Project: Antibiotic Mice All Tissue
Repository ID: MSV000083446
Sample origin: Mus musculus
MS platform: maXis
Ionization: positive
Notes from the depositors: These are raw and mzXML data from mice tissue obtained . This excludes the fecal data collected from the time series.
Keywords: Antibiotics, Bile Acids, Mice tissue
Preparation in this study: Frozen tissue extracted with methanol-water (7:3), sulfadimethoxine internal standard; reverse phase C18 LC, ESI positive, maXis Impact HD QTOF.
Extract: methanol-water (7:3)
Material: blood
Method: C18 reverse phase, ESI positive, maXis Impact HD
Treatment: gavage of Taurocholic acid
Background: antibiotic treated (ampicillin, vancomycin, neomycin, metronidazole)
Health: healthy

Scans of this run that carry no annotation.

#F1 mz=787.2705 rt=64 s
strong, above 33% of base peak: 175.117 622.024
medium, 8-33%: 623.029
weak, below 8%: 116.075 120.087 166.052 176.121

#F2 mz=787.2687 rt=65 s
strong, above 33% of base peak: 175.120 622.028
medium, 8-33%: 176.122 623.035
weak, below 8%: 120.073 148.084 540.013 621.907

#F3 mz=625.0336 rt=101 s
strong, above 33% of base peak: 622.028
medium, 8-33%: 540.006 623.031
weak, below 8%: 393.971 475.989 477.991 541.004 558.016

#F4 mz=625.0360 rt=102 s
strong, above 33% of base peak: 622.030
medium, 8-33%: 540.005 623.032
weak, below 8%: 393.971 455.986 475.995 477.991 558.016

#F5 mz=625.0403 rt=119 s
strong, above 33% of base peak: 622.029
medium, 8-33%: 540.006 623.033
weak, below 8%: 477.994 558.015

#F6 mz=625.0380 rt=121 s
strong, above 33% of base peak: 622.028
medium, 8-33%: 540.006 623.030
weak, below 8%: 393.968 455.987 475.994 477.988 541.008 558.015

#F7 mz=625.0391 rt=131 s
strong, above 33% of base peak: 622.029
medium, 8-33%: 477.989 540.006 623.033
weak, below 8%: 393.972 413.976 415.972 455.988 475.992 558.014

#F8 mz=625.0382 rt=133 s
strong, above 33% of base peak: 622.028
medium, 8-33%: 540.007 623.032
weak, below 8%: 393.970 455.985 475.995 477.988 541.008 558.015

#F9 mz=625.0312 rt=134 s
strong, above 33% of base peak: 622.028
medium, 8-33%: 540.006 623.031
weak, below 8%: 393.972 477.990 541.013 558.012

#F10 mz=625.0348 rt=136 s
strong, above 33% of base peak: 622.029
medium, 8-33%: 540.006 623.033
weak, below 8%: 393.970 475.994 477.989 558.019

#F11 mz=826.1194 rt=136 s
strong, above 33% of base peak: 188.067 622.031
medium, 8-33%: 205.097 623.043
weak, below 8%: 189.074 621.948 623.002 682.836

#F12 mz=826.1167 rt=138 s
strong, above 33% of base peak: 188.070 622.029
medium, 8-33%: 205.100 623.031
weak, below 8%: 189.068

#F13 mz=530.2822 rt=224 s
strong, above 33% of base peak: 126.021 335.236
medium, 8-33%: 121.098 159.118 173.134 199.151 208.066 211.141 218.114 249.144 279.173 307.239 317.227 336.249 353.248 448.245 460.254 478.264

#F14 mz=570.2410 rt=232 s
strong, above 33% of base peak: 570.241
medium, 8-33%: 552.235
weak, below 8%: 148.003 169.136 305.878 350.100 353.175 411.236 429.258 445.224 500.233 516.202 518.238 518.271 534.236 554.227 554.276 568.193

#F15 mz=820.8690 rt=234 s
strong, above 33% of base peak: 289.149 418.194 505.224 820.867
medium, 8-33%: 175.109 217.085 232.125 274.106 283.103 290.160 318.131 388.144 447.169 487.221 506.232 618.316 619.301 765.367

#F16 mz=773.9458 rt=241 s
strong, above 33% of base peak: 480.276
medium, 8-33%: 462.265 481.280 482.279 498.287 516.298
weak, below 8%: 126.022 463.269 499.289

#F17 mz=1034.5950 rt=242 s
strong, above 33% of base peak: 480.276
medium, 8-33%: 462.266 481.279 482.278 498.287 516.297 1031.589
weak, below 8%: 463.269 499.289 1032.592

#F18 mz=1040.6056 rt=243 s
strong, above 33% of base peak: 480.278 481.281 498.292 516.297 1031.591 1032.596
medium, 8-33%: 482.280 499.289 517.299 518.294 533.314 534.325 538.278 1033.591 1034.603
weak, below 8%: 462.265 483.285 1033.524

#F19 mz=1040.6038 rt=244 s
strong, above 33% of base peak: 480.278 498.286 516.302 1031.592 1032.589
medium, 8-33%: 462.267 481.283 482.282 499.292 517.294 538.277 1033.593
weak, below 8%: 518.304 533.338 534.322 1034.589 1034.633 1035.587

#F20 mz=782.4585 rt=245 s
strong, above 33% of base peak: 480.276 481.279 498.287
medium, 8-33%: 462.264 482.277 499.292 516.295 538.285
weak, below 8%: 126.021 463.264 517.299 533.298 533.335 539.277

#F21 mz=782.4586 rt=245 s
strong, above 33% of base peak: 480.278 498.287
medium, 8-33%: 462.266 481.285 482.280 516.300 533.327 538.280
weak, below 8%: 463.269 464.265 499.288 517.301 518.312 534.333 539.284

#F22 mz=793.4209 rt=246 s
strong, above 33% of base peak: 462.264 480.280 481.277
medium, 8-33%: 126.020 480.198 482.280 498.289
weak, below 8%: 128.019 205.083 223.146 337.264 355.265 420.234 463.283 498.132 499.293 500.309 538.292

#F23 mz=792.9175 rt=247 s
strong, above 33% of base peak: 462.267 480.278 481.281
medium, 8-33%: 337.259 355.269 463.269 498.286 516.300
weak, below 8%: 126.024 205.085 241.200 482.282 485.295

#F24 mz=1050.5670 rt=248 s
strong, above 33% of base peak: 480.277
medium, 8-33%: 462.265 481.280 482.286 483.290 498.284 516.299 517.301 538.280 1031.596 1032.591
weak, below 8%: 462.172 498.232 499.300 514.283 533.318 1033.548 1033.611

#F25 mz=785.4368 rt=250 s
strong, above 33% of base peak: 480.277 481.279 498.289
medium, 8-33%: 126.021 462.266 482.279 499.292 516.297 517.303 538.283 539.285
weak, below 8%: 355.262 463.276 464.267 500.290 533.323

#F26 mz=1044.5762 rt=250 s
strong, above 33% of base peak: 480.277 481.283 498.286 516.301 538.280 1031.595 1032.596
medium, 8-33%: 462.261 482.275 499.282 533.323 540.289 1033.600 1034.588
weak, below 8%: 500.287 514.281 517.311 534.321

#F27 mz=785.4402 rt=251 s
strong, above 33% of base peak: 480.278 481.279
medium, 8-33%: 462.267 463.268 482.278 498.286 499.293 516.297 538.283
weak, below 8%: 126.022 483.278 500.290 517.300 533.330 539.290

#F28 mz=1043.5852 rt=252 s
strong, above 33% of base peak: 480.277 1031.599 1032.593
medium, 8-33%: 462.266 481.281 498.286 516.299 533.322 538.282 1033.593 1034.588
weak, below 8%: 480.201 482.267 499.292 517.296 534.331 539.280 1013.566

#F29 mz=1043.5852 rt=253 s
strong, above 33% of base peak: 480.277 481.281 498.289 516.300 1031.594 1032.588 1033.601
medium, 8-33%: 462.262 482.272 499.289 517.300 533.318 538.273 539.286 1034.591
weak, below 8%: 483.277 518.311 1031.462

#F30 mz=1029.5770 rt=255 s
strong, above 33% of base peak: 480.277
medium, 8-33%: 462.267 481.281 498.288 516.299
weak, below 8%: 126.022 463.269 482.279 499.290

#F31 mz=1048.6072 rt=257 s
strong, above 33% of base peak: 480.277 514.282 532.297 533.306 1031.592
medium, 8-33%: 462.280 478.264 481.285 496.276 498.288 516.302 517.290 534.298 538.282 1029.576 1030.588 1032.596 1033.596

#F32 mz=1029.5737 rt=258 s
strong, above 33% of base peak: 496.273
medium, 8-33%: 462.265 478.261 480.276 481.281 497.275 498.281 514.284
weak, below 8%: 460.250 463.270 479.263 499.288 515.289 516.293

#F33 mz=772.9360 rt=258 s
strong, above 33% of base peak: 480.276 496.272
medium, 8-33%: 462.265 478.261 481.278 497.275 498.284 514.280
weak, below 8%: 126.021 353.247 460.246 463.273 479.263 515.287 516.294

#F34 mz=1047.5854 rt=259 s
strong, above 33% of base peak: 496.273 497.272 498.291 514.277 531.313 532.298
medium, 8-33%: 478.263 480.274 515.287 533.304 534.302 536.268 1011.569 1027.562 1028.564 1029.588 1030.575 1031.583

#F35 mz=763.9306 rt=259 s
strong, above 33% of base peak: 462.265 480.276 496.273 498.288 499.293
medium, 8-33%: 126.022 463.267 478.263 479.260 481.285 497.277 500.291 514.280
weak, below 8%: 185.134 335.239 386.190 460.257 515.284

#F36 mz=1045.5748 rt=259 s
strong, above 33% of base peak: 480.277 496.273 497.274 514.284 515.290 531.311 532.295
medium, 8-33%: 462.273 478.263 481.282 498.285 516.305 533.299 536.265 790.875 1027.586 1029.560 1030.565

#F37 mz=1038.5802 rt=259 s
strong, above 33% of base peak: 496.270 531.309
medium, 8-33%: 462.268 480.281 481.278 497.272 498.285 499.289 514.280 515.318 516.303 532.301 536.267 1011.562 1027.560 1028.570 1029.585 1030.570

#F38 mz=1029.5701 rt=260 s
strong, above 33% of base peak: 480.276 496.272
medium, 8-33%: 462.266 478.260 481.280 497.275 498.282 514.283
weak, below 8%: 460.253 463.269 479.264 499.287 515.285 516.296

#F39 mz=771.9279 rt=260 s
strong, above 33% of base peak: 480.277 496.272
medium, 8-33%: 462.264 478.263 481.281 497.274 498.280 514.282
weak, below 8%: 126.021 335.235 353.247 460.249 463.266 479.267 482.279 499.287 515.287 516.291

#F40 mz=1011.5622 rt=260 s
strong, above 33% of base peak: 480.279 496.272 498.286
medium, 8-33%: 462.268 478.258 481.280 497.274 499.292
weak, below 8%: 126.023 460.252 463.270 479.259 500.294 514.287 884.519

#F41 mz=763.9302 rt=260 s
strong, above 33% of base peak: 496.274
medium, 8-33%: 126.023 462.269 478.261 480.275 481.278 482.274 497.276 498.287 499.288
weak, below 8%: 353.246 450.266 463.268 479.270 496.203 500.292 514.276 515.296

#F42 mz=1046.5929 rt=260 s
strong, above 33% of base peak: 496.273 497.272
medium, 8-33%: 478.262 480.279 498.277 514.285 515.288 531.310 532.294
weak, below 8%: 499.277 516.288 533.324 536.276 537.276 884.529 991.557 992.531 1011.544

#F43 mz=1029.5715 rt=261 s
strong, above 33% of base peak: 496.271
medium, 8-33%: 460.249 462.265 478.262 480.275 497.275 498.282 514.283
weak, below 8%: 479.263 481.280 499.287 515.287 516.294

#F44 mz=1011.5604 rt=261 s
strong, above 33% of base peak: 496.272 498.285
medium, 8-33%: 460.250 462.266 464.281 478.261 480.276 497.274 499.289 514.281
weak, below 8%: 461.253 463.272 465.285 479.264 481.278 482.291 515.284 516.295

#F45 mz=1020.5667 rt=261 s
strong, above 33% of base peak: 480.277 496.271 498.286 499.290 516.298 517.301
medium, 8-33%: 462.267 464.278 481.279 482.283 497.274 500.290 514.284 518.300 1013.577 1015.599 1016.595 1017.591

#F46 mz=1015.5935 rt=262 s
strong, above 33% of base peak: 462.267 480.278 498.288
medium, 8-33%: 337.251 463.269 464.279 481.281 499.291 516.298 517.303
weak, below 8%: 465.285 478.260 482.284 496.273 500.293 1015.597

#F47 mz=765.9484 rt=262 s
strong, above 33% of base peak: 462.266 480.277 498.288 516.298
medium, 8-33%: 337.253 463.272 464.277 481.281 499.290 517.301
weak, below 8%: 465.281 482.283 500.291 518.299

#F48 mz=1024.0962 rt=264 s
strong, above 33% of base peak: 498.288 516.301 1015.596
medium, 8-33%: 462.269 480.276 481.283 496.278 499.291 500.298 517.303 518.298 1016.598
weak, below 8%: 463.280 464.278 482.282 517.230 1013.599 1017.606

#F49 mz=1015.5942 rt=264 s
strong, above 33% of base peak: 462.266 463.269 480.280 498.288 516.297
medium, 8-33%: 337.250 464.273 481.280 482.277 499.293 517.302
weak, below 8%: 338.255 465.287 483.264 498.199 500.294 518.294 1015.600

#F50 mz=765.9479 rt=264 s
strong, above 33% of base peak: 462.267 463.271 480.276 498.289
medium, 8-33%: 337.245 464.280 481.275 482.287 499.289 516.297 517.310
weak, below 8%: 255.108 462.208 465.280 498.225 500.299 501.293

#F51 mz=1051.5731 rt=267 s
strong, above 33% of base peak: 498.291 516.300 533.330 1031.582 1032.594
medium, 8-33%: 462.271 463.273 480.277 481.278 499.290 517.304 534.331 1031.446 1033.596 1034.591
weak, below 8%: 500.281 518.293 1035.613

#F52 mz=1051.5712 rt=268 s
strong, above 33% of base peak: 462.262 498.293 499.283 516.300 533.327 1031.588 1032.593
medium, 8-33%: 463.273 480.282 481.275 516.255 517.300 518.300 534.330 535.328 1033.598 1034.590 1048.623

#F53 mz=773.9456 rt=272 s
strong, above 33% of base peak: 462.267 480.277 498.288 516.298
medium, 8-33%: 337.252 463.270 464.268 481.281 499.291 517.303
weak, below 8%: 482.278 500.289

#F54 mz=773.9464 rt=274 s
strong, above 33% of base peak: 462.267 480.277 498.289 516.300
medium, 8-33%: 337.252 463.270 464.270 481.281 499.292 517.303
weak, below 8%: 482.279 500.291 518.302

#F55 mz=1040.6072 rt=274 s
strong, above 33% of base peak: 516.297 1031.592 1032.595 1033.595
medium, 8-33%: 480.275 498.291 499.289 517.298 518.301 533.325 1034.598
weak, below 8%: 462.267 463.273 500.291 534.330 535.334 1033.512 1036.579

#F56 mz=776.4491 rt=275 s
strong, above 33% of base peak: 462.267 480.277 498.288 516.299
medium, 8-33%: 337.251 463.271 464.269 481.280 499.291 517.302
weak, below 8%: 482.280 500.290 518.300

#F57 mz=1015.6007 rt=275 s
strong, above 33% of base peak: 462.266 480.281 498.291 516.298
medium, 8-33%: 463.267 464.270 481.279 499.294 517.305
weak, below 8%: 199.150 319.239 337.241 337.258 482.235 482.283 498.207 498.229 1013.573

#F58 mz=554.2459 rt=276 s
strong, above 33% of base peak: 554.246
medium, 8-33%: 536.232
weak, below 8%: 126.025 139.109 157.102 160.121 265.087 267.209 356.149 463.267 480.283 498.283 500.218 518.213 536.162 537.246 538.229 539.305

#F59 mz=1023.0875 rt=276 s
strong, above 33% of base peak: 462.266 480.280 498.291 516.299 1013.586
medium, 8-33%: 463.263 481.280 499.291 500.297 501.297 517.303 518.306 519.294 1014.594 1015.586 1016.592
weak, below 8%: 482.274 998.584

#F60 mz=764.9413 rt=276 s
strong, above 33% of base peak: 462.267 480.275 498.289
medium, 8-33%: 337.250 463.270 481.282 499.288 516.298
weak, below 8%: 319.232 464.275 465.286 482.281 500.290 517.307

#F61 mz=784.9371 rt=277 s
strong, above 33% of base peak: 462.267 463.267 480.280 498.290 538.282 539.284
medium, 8-33%: 184.071 319.241 337.253 464.271 481.281 482.284 499.296 500.301 516.302 517.307 518.290 520.293

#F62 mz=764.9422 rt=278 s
strong, above 33% of base peak: 462.268 480.278 498.291
medium, 8-33%: 337.254 463.270 464.267 481.283 482.270 499.290 516.299 517.302
weak, below 8%: 338.260 465.264 500.285

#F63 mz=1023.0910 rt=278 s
strong, above 33% of base peak: 480.280 498.291 516.299 517.305 1013.584 1014.581
medium, 8-33%: 462.259 463.274 499.295 518.305 1015.587 1016.594
weak, below 8%: 508.262 525.338 533.268 533.345 539.284 1015.523

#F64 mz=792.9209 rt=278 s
strong, above 33% of base peak: 462.265 480.277 498.291
medium, 8-33%: 319.237 337.248 463.269 464.264 481.284 482.266 499.291 516.299 517.299 538.277
weak, below 8%: 161.132 462.136 500.292 513.272 539.282

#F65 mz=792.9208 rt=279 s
strong, above 33% of base peak: 462.263 480.276 498.294
medium, 8-33%: 463.266 464.268 481.281 482.286 499.299 516.302 517.301 538.277
weak, below 8%: 145.047 279.159 463.219 483.286 554.232 694.266 755.236

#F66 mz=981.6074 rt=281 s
strong, above 33% of base peak: 462.269 480.275 498.290
medium, 8-33%: 463.272 481.277 516.305 538.283
weak, below 8%: 115.036 337.259 352.149 448.303 464.266 481.239 499.267 499.298 500.294 517.291 858.340

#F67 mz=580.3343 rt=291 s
strong, above 33% of base peak: 148.006 416.296 524.284 542.300
medium, 8-33%: 137.137 377.296 417.307 418.312 525.283 536.241 543.304 544.308 560.311 561.308 578.314
weak, below 8%: 379.298 506.286 518.218

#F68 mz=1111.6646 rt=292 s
strong, above 33% of base peak: 520.313
medium, 8-33%: 502.301 521.319 522.317 556.336 557.341 578.318
weak, below 8%: 503.297 538.338 558.323 558.355 579.320 580.327

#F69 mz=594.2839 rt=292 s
strong, above 33% of base peak: 184.074 594.284
medium, 8-33%: 576.273
weak, below 8%: 110.063 153.131 188.069 241.143 352.242 480.298 536.197 554.206 554.244 558.255 566.248 577.277 578.305 591.374 592.357

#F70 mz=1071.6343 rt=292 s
strong, above 33% of base peak: 520.312 556.339
medium, 8-33%: 480.287 498.294 502.302 521.319 522.330 557.338 558.356
weak, below 8%: 462.268 503.306 504.328 523.338 538.322 539.322 552.339 578.325 1055.565

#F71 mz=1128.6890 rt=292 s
strong, above 33% of base peak: 520.315 521.313 556.330
medium, 8-33%: 502.301 522.317 556.283 557.339 578.321 579.320
weak, below 8%: 377.292 502.236 523.304 556.206 574.358 600.268 833.875 851.753 1056.494

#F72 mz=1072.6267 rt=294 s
strong, above 33% of base peak: 522.326
medium, 8-33%: 462.280 480.273 504.308 514.290 516.302 520.308 521.301 523.338 524.339 540.340 556.332 558.347
weak, below 8%: 481.265 498.290 499.291 538.328 559.355

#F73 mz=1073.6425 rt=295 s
strong, above 33% of base peak: 520.311 522.326 523.332
medium, 8-33%: 462.258 480.285 481.283 498.287 504.317 505.325 514.285 516.300 521.310 522.279 524.317 538.327 556.347 558.349
weak, below 8%: 533.319

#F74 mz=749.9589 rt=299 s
strong, above 33% of base peak: 464.285
medium, 8-33%: 465.290 482.295 483.299
weak, below 8%: 466.285 500.305
